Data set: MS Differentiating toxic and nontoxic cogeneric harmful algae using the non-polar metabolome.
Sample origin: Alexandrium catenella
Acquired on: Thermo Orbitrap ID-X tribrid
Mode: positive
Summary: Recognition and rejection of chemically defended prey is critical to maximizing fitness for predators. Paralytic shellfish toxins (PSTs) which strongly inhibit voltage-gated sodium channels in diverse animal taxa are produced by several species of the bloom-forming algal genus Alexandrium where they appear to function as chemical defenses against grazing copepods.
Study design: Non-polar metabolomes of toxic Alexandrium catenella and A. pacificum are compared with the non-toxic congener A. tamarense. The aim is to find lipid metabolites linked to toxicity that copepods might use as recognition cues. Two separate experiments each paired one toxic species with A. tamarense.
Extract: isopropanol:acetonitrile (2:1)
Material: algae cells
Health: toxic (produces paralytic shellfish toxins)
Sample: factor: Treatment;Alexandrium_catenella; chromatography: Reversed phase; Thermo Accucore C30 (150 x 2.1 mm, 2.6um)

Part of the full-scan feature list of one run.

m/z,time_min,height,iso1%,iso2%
1043.670,5.77,5.7e5,39,-
1900.071,5.77,4.6e5,172,-
1054.684,5.77,3.8e5,81,31
686.572,5.79,1.6e6,53,12
814.641,5.79,1.3e6,58,15
1029.518,5.79,5.0e5,65,35
1965.194,5.79,4.1e5,-,-
1046.744,5.79,3.5e5,89,47
1038.739,5.80,3.2e6,73,25
1018.713,5.80,6.9e5,88,-
1108.817,5.81,3.8e6,77,29
1122.833,5.81,2.8e6,69,29
1066.771,5.81,2.1e6,73,31
1043.695,5.81,7.4e5,70,27
978.776,5.84,3.9e5,68,35
826.598,5.85,5.0e5,56,24
984.606,5.86,9.8e5,82,25
762.624,5.87,4.0e5,-,-
804.671,5.87,3.5e5,52,-
610.541,5.88,1.2e6,39,10
615.496,5.88,7.1e5,44,9
734.593,5.89,5.4e5,51,18
636.556,5.94,5.6e5,40,9
958.771,5.98,7.9e5,61,21
888.693,5.98,4.0e5,57,16
972.786,5.99,5.1e5,78,22
916.724,5.99,3.7e5,68,18
917.579,6.01,4.9e5,68,-
1084.838,6.05,1.5e6,71,27
982.771,6.07,4.3e5,62,25
966.739,6.08,2.7e6,68,22
965.719,6.08,4.3e5,62,-
938.708,6.09,3.3e6,60,16
943.663,6.09,1.6e6,57,22
918.682,6.11,1.9e6,58,-
897.622,6.11,4.9e5,-,-
876.671,6.11,3.5e5,-,-
892.666,6.13,9.0e5,70,18
568.566,6.14,5.0e5,50,-
946.713,6.17,1.3e6,63,23
923.637,6.17,1.1e6,58,-
852.614,6.17,4.8e5,54,24
652.672,6.18,3.7e6,48,11
666.687,6.18,3.1e6,44,10
610.625,6.18,1.9e6,37,9
1404.913,6.18,1.9e6,88,43
587.549,6.18,4.9e5,38,-
565.567,6.19,2.8e6,41,8
1409.869,6.19,3.7e5,88,45
967.579,6.20,5.2e5,83,31
980.755,6.21,3.5e5,78,-
1046.744,6.23,4.9e5,80,-
952.724,6.23,4.2e5,52,19
837.517,6.25,8.0e5,57,16
1006.770,6.25,4.9e5,47,-
907.642,6.25,4.7e5,-,-
978.739,6.25,4.3e5,74,-
936.771,6.25,3.9e5,51,16
1066.722,6.26,1.8e6,60,22
793.578,6.28,5.4e5,89,-
815.591,6.28,3.5e5,87,-
554.551,6.29,5.6e5,33,-
925.488,6.31,4.5e5,51,33
943.499,6.32,9.4e5,74,43
691.527,6.32,7.2e5,45,-
1110.854,6.32,3.8e5,83,26
686.572,6.33,2.2e6,50,14
838.677,6.33,1.6e6,61,15
928.703,6.33,5.5e5,66,-
844.703,6.33,4.3e5,62,18
1010.800,6.33,3.6e5,-,-
908.755,6.34,3.3e6,61,20
922.771,6.34,2.2e6,57,17
866.708,6.34,1.5e6,56,16
843.632,6.34,9.1e5,52,16
774.625,6.34,4.6e5,50,-
802.656,6.34,4.6e5,45,-
714.603,6.34,3.8e5,42,-
925.653,6.34,3.8e5,-,-
972.729,6.34,3.7e5,61,-
900.671,6.34,7.0e5,60,-
1571.052,6.34,6.6e5,108,49
970.749,6.34,4.0e5,79,-
905.627,6.34,3.9e5,48,-
948.729,6.34,3.9e5,-,-
984.786,6.34,3.7e5,77,-
900.729,6.34,3.6e5,63,-
1008.786,6.35,2.1e6,76,27
966.739,6.35,1.1e6,74,-
1022.802,6.36,1.4e6,71,18
938.708,6.36,1.3e6,68,12
943.663,6.36,6.3e5,56,-
480.514,6.37,1.0e6,34,-
567.619,6.37,3.8e5,47,-
1034.802,6.38,2.6e6,75,26
964.724,6.38,1.7e6,60,9
1048.818,6.38,1.7e6,74,25
992.755,6.38,1.3e6,72,18
969.679,6.38,7.6e5,58,-
906.661,6.40,3.8e6,61,22
883.585,6.40,2.0e6,68,23
948.708,6.40,8.6e5,68,29
962.723,6.40,6.5e5,65,-
905.640,6.40,4.2e5,43,-
1070.823,6.42,1.3e6,68,27
712.609,6.42,5.4e5,45,-
740.640,6.42,4.1e5,50,-
892.745,6.42,3.8e5,75,-
911.745,6.43,5.1e5,59,-
1092.738,6.43,4.4e5,68,-
906.739,6.44,7.3e5,52,-
416.373,6.44,5.8e5,-,-
1162.886,6.44,4.6e5,84,28
852.693,6.44,4.3e5,-,-
904.703,6.44,3.9e5,-,-
832.241,6.45,2.5e6,58,42
436.342,6.45,1.7e6,30,5
883.664,6.45,1.0e6,50,15
859.252,6.45,7.2e5,58,47
1160.003,6.46,1.1e6,78,26
413.266,6.46,9.7e5,-,-
878.708,6.46,8.4e5,59,-
857.648,6.46,4.5e5,71,-
854.630,6.46,4.3e5,73,-
925.653,6.46,4.3e5,79,-
948.729,6.46,3.6e5,-,-
591.496,6.46,2.0e6,38,7
1072.760,6.46,8.1e5,67,-
1094.754,6.46,6.4e5,62,20
960.786,6.46,5.9e5,63,-
974.802,6.46,3.8e5,76,-
972.765,6.46,3.7e5,73,-
1186.018,6.47,2.5e6,93,34
586.541,6.47,1.1e6,38,9
1066.755,6.47,7.6e5,64,26
1022.744,6.47,3.6e5,78,-
951.668,6.48,7.4e5,-,-
888.671,6.48,7.0e5,62,-
890.708,6.48,6.9e5,56,-
1181.063,6.48,4.4e5,93,49
633.486,6.48,3.6e5,32,-
577.519,6.49,2.5e6,40,-
922.713,6.49,2.1e6,57,-
1207.078,6.49,1.7e6,87,32
940.723,6.49,1.2e6,57,9
748.609,6.49,7.6e5,53,-
685.499,6.49,7.2e5,47,-
640.588,6.49,6.8e5,48,-
313.274,6.49,6.1e5,-,-
1248.901,6.49,6.1e5,81,31
339.289,6.49,5.8e5,21,-
975.748,6.49,5.7e5,-,-
554.598,6.49,5.4e5,48,-
899.818,6.49,5.4e5,62,-
1104.063,6.49,5.1e5,95,-
766.635,6.49,4.5e5,58,-
928.672,6.49,3.9e5,34,-
1002.833,6.49,3.5e5,49,-
610.661,6.50,3.0e6,38,9
743.559,6.50,9.8e5,55,17
876.671,6.50,7.8e5,47,-
1010.802,6.50,7.2e5,58,26
872.698,6.50,4.1e5,66,-
1233.094,6.50,3.9e5,115,-
902.687,6.51,1.1e6,69,-
950.744,6.51,5.5e5,70,-
643.527,6.52,2.7e6,38,12
1238.049,6.52,1.9e6,91,36
603.535,6.52,7.7e5,49,-
535.556,6.52,6.9e5,42,-
908.755,6.52,6.8e5,40,-
952.672,6.52,5.2e5,-,-
636.677,6.52,4.2e5,32,-
896.697,6.52,3.9e5,60,-
688.609,6.52,3.6e5,46,-
666.603,6.52,3.5e5,35,-
858.682,6.52,3.5e5,69,-
864.692,6.53,1.7e6,54,11
934.770,6.53,1.7e6,62,19
948.786,6.53,1.1e6,66,16
936.728,6.53,8.3e5,67,16
769.574,6.53,7.5e5,46,-
927.669,6.53,6.6e5,-,-
838.677,6.53,6.2e5,55,-
622.661,6.53,5.3e5,61,-
1264.065,6.53,5.0e5,105,35
736.609,6.53,4.3e5,56,-
1020.823,6.53,4.2e5,97,46
764.619,6.54,3.7e6,61,17
895.621,6.54,2.2e6,62,19
918.697,6.54,1.5e6,88,-
892.724,6.54,8.0e5,58,-
1006.807,6.54,7.7e5,86,36
1304.881,6.54,6.4e5,90,37
869.648,6.54,4.3e5,52,-
792.650,6.54,3.9e5,71,-
1032.822,6.55,7.6e5,69,33
1046.838,6.55,6.1e5,79,-
990.776,6.55,4.0e5,64,-
965.764,6.55,3.8e5,53,-
1369.383,6.55,3.6e5,102,88
962.744,6.56,7.8e5,72,-
846.718,6.56,3.8e5,55,104
840.671,6.57,6.8e5,59,-
1121.726,6.57,4.9e5,74,-
742.656,6.57,4.8e5,44,-
958.734,6.57,4.4e5,-,-
978.776,6.57,4.2e5,67,-
948.719,6.57,4.1e5,46,-
908.677,6.58,3.1e6,68,-
885.601,6.58,2.0e6,64,21
762.625,6.58,1.6e6,51,16
950.723,6.58,1.5e6,63,21
832.703,6.58,7.4e5,57,-
768.671,6.58,6.1e5,55,-
790.656,6.58,6.0e5,64,-
767.580,6.58,4.7e5,37,-
907.657,6.58,3.9e5,52,-
932.695,6.58,2.5e6,75,23
964.739,6.58,9.2e5,57,-
892.645,6.58,7.1e5,73,25
814.620,6.58,7.0e5,79,-
866.687,6.58,6.2e5,59,-
1096.839,6.58,6.2e5,80,-
822.755,6.58,4.9e5,48,-
872.604,6.58,4.4e5,60,-
173.448,6.58,4.1e5,-,-
1000.682,6.58,4.0e5,84,33
906.683,6.58,3.8e5,-,-
788.640,6.59,7.0e5,52,-
874.692,6.59,6.7e5,50,-
1042.807,6.59,4.8e5,77,-
1142.787,6.59,4.1e5,98,-
1004.791,6.59,4.0e5,84,-
1016.740,6.59,3.9e5,-,-
825.582,6.59,3.5e5,93,-
832.645,6.60,1.3e6,61,-
916.724,6.60,1.2e6,50,-
809.569,6.60,9.0e5,55,-
1090.755,6.60,4.5e5,80,-
800.604,6.61,2.1e6,37,-
977.684,6.61,1.5e6,69,-
772.572,6.61,1.2e6,57,-
986.802,6.61,8.6e5,69,23
1000.817,6.61,6.3e5,66,29
756.635,6.61,5.1e5,51,-
786.588,6.61,4.0e5,-,-
921.679,6.61,3.5e5,44,-
886.713,6.62,1.1e6,57,44
814.656,6.62,7.3e5,57,-
748.567,6.62,5.8e5,48,30
884.734,6.62,3.7e5,85,-
1204.932,6.62,3.7e5,85,41
819.611,6.62,3.6e5,-,-
810.682,6.62,3.6e5,45,-
1194.785,6.63,2.7e6,81,29
492.405,6.63,1.6e6,-,-
807.593,6.63,1.5e6,127,-
479.392,6.63,9.6e5,-,-
764.574,6.63,7.7e5,-,-
928.760,6.63,6.8e5,71,-
1023.805,6.63,3.9e5,-,-
1118.802,6.63,3.5e5,64,-
971.695,6.64,2.2e6,55,17
803.595,6.64,3.7e5,-,-
1088.849,6.64,3.5e5,-,-
997.710,6.65,1.3e6,85,24
1369.821,6.65,7.5e5,76,32
862.656,6.65,3.7e5,52,-
918.682,6.65,3.5e5,71,-
798.640,6.66,3.1e6,56,18
1020.786,6.66,2.5e6,70,15
1242.860,6.66,1.1e6,79,27
1386.848,6.66,6.4e5,90,-
1019.768,6.66,5.3e5,79,-
1048.818,6.66,4.8e5,66,-
822.682,6.66,4.6e5,55,-
914.687,6.66,4.3e5,60,-
826.671,6.66,3.6e5,68,-
1599.084,6.67,3.1e6,86,46
946.713,6.67,3.0e6,59,-
1148.870,6.67,1.7e6,66,29
920.697,6.67,1.4e6,67,-
862.714,6.67,1.1e6,47,-
1188.850,6.67,7.6e5,73,32
932.792,6.67,7.2e5,58,-
1144.802,6.67,6.5e5,-,-
1582.138,6.67,5.1e5,110,72
1002.766,6.67,4.8e5,36,-
1121.691,6.67,4.3e5,74,-
1355.934,6.67,3.8e5,-,-
1092.771,6.67,3.6e5,65,-
1016.755,6.67,3.6e5,-,-
957.737,6.68,1.8e6,26,-
1099.709,6.68,1.3e6,62,26
904.703,6.68,9.1e5,71,-
858.661,6.69,1.9e6,69,20
928.702,6.69,1.3e6,63,13
835.585,6.69,9.5e5,74,28
1120.769,6.69,9.3e5,60,-
914.724,6.69,6.7e5,-,-
933.737,6.69,3.6e5,-,-
906.260,6.69,3.4e6,77,61
990.755,6.69,2.5e6,82,-
948.729,6.69,1.7e6,70,-
900.708,6.69,1.4e6,80,-
766.656,6.69,1.3e6,56,-
933.672,6.69,1.1e6,-,-
740.640,6.69,1.0e6,44,-
842.630,6.69,1.0e6,50,-
904.761,6.69,6.0e5,71,-
1443.403,6.69,5.9e5,78,-
998.781,6.69,4.9e5,73,-
962.723,6.69,3.8e5,67,-
771.612,6.69,3.5e5,-,-
956.734,6.70,2.1e6,-,-
954.718,6.70,1.5e6,64,-
898.713,6.70,6.7e5,-,-
894.661,6.70,6.5e5,59,-
836.734,6.70,4.5e5,-,-
994.722,6.70,3.9e5,51,-
1012.781,6.70,3.6e5,-,-
806.630,6.71,1.8e6,53,-
1024.796,6.71,5.1e5,79,-
1190.917,6.72,1.4e6,76,47
782.645,6.72,1.2e6,48,-
1802.360,6.72,9.2e5,-,-
788.640,6.72,5.4e5,61,-
1801.355,6.72,4.6e5,-,-
887.569,6.73,3.4e6,63,21
1138.834,6.73,2.6e6,63,25
1289.864,6.73,1.3e6,78,36
930.719,6.73,1.2e6,67,-
1026.776,6.73,1.2e6,99,-
1002.698,6.73,6.8e5,68,-
1155.861,6.73,4.9e5,69,-
998.744,6.73,4.5e5,-,-
638.656,6.73,4.4e5,-,-
959.735,6.73,3.8e5,-,-
593.598,6.74,3.1e6,39,8
872.698,6.74,2.5e6,63,20
680.703,6.74,2.3e6,41,13
694.719,6.74,2.1e6,48,-
1787.419,6.74,1.9e6,118,76
1238.865,6.74,1.7e6,70,24
968.756,6.74,1.3e6,-,-
1761.403,6.74,1.3e6,141,81
812.698,6.74,1.1e6,45,-
1407.005,6.74,1.0e6,97,54
846.682,6.74,7.7e5,49,-
930.661,6.74,7.7e5,57,-
948.786,6.74,6.5e5,56,-
1098.854,6.74,6.1e5,79,-
1255.892,6.74,5.9e5,108,61
1272.838,6.74,5.7e5,-,-
1024.760,6.74,5.5e5,46,-
920.755,6.75,2.4e6,53,13
897.680,6.75,1.8e6,63,18
1118.787,6.75,1.7e6,80,-
856.645,6.75,1.6e6,69,-
871.664,6.75,1.4e6,54,-
876.672,6.75,1.1e6,54,-
895.734,6.75,5.9e5,37,-
919.734,6.75,5.7e5,-,-
982.750,6.75,5.6e5,-,-
899.717,6.75,5.3e5,-,-
874.656,6.75,5.2e5,-,-
877.653,6.75,5.0e5,69,-
1022.750,6.75,3.9e5,-,-
990.776,6.75,3.7e5,-,-
887.616,6.76,3.8e6,62,-
910.693,6.76,3.2e6,88,-
903.564,6.76,2.7e6,70,18
802.656,6.76,2.2e6,42,12
900.672,6.76,1.2e6,47,-
818.630,6.76,5.4e5,-,-
1405.074,6.76,5.2e5,126,-
776.640,6.76,4.2e5,-,-
830.685,6.76,4.1e5,66,-
964.760,6.76,3.5e5,-,-
880.724,6.77,1.0e6,56,-
828.672,6.77,1.0e6,-,-
872.734,6.77,7.8e5,48,-
840.672,6.77,7.5e5,50,-
938.723,6.77,6.5e5,56,-
960.729,6.77,5.8e5,-,-
886.750,6.77,4.3e5,-,-
1018.807,6.77,4.0e5,61,-
906.740,6.78,1.6e6,66,-
970.771,6.78,8.9e5,92,-
1803.262,6.78,7.1e5,-,-
1828.375,6.78,6.4e5,-,-
942.739,6.78,6.2e5,-,-
1045.826,6.78,4.3e5,-,-
1030.807,6.78,4.3e5,-,-
1004.792,6.78,4.2e5,-,-
1797.303,6.79,1.6e6,117,73
1332.913,6.79,1.5e6,67,33
992.770,6.79,1.2e6,61,-
714.604,6.79,1.1e6,56,-
